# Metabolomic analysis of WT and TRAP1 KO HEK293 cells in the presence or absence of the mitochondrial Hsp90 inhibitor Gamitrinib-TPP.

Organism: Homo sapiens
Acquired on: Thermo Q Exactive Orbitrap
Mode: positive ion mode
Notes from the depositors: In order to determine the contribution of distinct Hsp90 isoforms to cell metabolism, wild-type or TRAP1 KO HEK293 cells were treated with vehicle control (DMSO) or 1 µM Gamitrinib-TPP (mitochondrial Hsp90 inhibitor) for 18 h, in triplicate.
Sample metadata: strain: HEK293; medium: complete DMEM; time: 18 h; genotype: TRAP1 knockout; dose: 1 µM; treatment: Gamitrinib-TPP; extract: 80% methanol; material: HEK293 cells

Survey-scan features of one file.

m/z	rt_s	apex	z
359.875	798	1.4e4	-
262.907	799	1.7e5	-
478.835	799	8.6e4	-
207.998	799	8.2e4	-
158.922	799	7.9e4	-
418.843	799	5.2e4	-
458.861	799	4.0e4	-
504.831	799	2.6e4	-
427.095	799	2.2e4	-
384.872	799	2.1e4	-
88.039	799	1.8e4	-
542.816	799	1.6e4	-
240.925	800	2.0e5	-
380.858	800	1.8e5	1
278.881	800	3.7e4	-
304.906	800	3.7e4	-
402.840	800	2.8e4	-
520.791	800	2.3e4	-
644.764	800	1.9e4	-
520.834	800	1.7e4	-
360.883	802	5.4e4	-
303.047	802	3.9e4	-
296.098	802	3.3e4	-
396.832	802	2.9e4	-
383.129	802	2.5e4	-
564.798	802	2.4e4	-
338.876	802	1.9e4	-
462.850	802	1.8e4	-
379.916	802	1.5e4	-
500.817	803	4.7e4	-
278.910	803	4.5e4	-
410.140	803	3.8e4	-
375.101	803	2.9e4	-
440.825	803	2.1e4	-
159.076	803	1.6e4	-
316.894	803	1.6e4	-
353.119	804	1.6e5	1
323.091	804	8.6e4	-
205.155	804	1.7e4	-
272.185	804	1.5e4	-
174.087	805	1.6e4	-
343.040	805	1.6e4	-
665.039	807	1.7e4	-
288.030	807	1.6e4	-
611.026	808	2.7e4	-
125.107	808	2.5e4	-
351.068	808	2.0e4	-
669.918	809	3.8e4	-
333.058	809	3.0e4	-
567.062	809	2.7e4	-
845.896	809	1.8e4	-
589.044	811	1.2e5	1
283.019	811	1.2e5	-
321.058	811	2.1e4	-
184.108	811	1.7e4	-
225.016	812	9.7e4	-
567.969	812	5.3e4	-
531.990	812	3.2e4	-
366.096	812	2.9e4	-
284.053	812	2.4e4	-
606.983	812	2.1e4	-
364.065	812	1.8e4	-
313.176	812	1.6e4	-
206.077	813	1.5e5	1
199.039	813	1.1e5	-
725.925	813	1.1e5	1
243.026	813	1.0e5	-
747.910	813	7.2e4	1
127.039	813	6.8e4	-
589.009	813	5.1e4	-
260.011	813	3.8e4	-
741.904	813	3.3e4	-
332.074	813	3.1e4	-
665.911	813	2.2e4	-
823.907	813	2.0e4	-
402.978	813	1.9e4	-
154.123	813	1.9e4	-
290.009	813	1.8e4	-
125.096	813	1.6e4	-
98.071	813	1.4e4	-
627.947	814	1.9e5	1
261.037	814	1.8e5	1
529.969	814	1.4e5	1
183.062	814	4.8e4	-
167.048	814	4.5e4	-
551.951	814	4.0e4	1
768.032	814	4.0e4	-
631.020	814	3.7e4	1
589.953	814	3.5e4	-
318.040	814	3.1e4	-
643.926	814	3.1e4	-
536.165	814	3.0e4	1
244.191	814	2.8e4	-
207.005	814	2.7e4	-
279.005	814	2.6e4	-
790.014	814	2.5e4	-
185.117	814	1.6e4	-
185.021	814	1.6e4	-
266.042	814	1.5e4	-
842.906	814	1.5e4	-
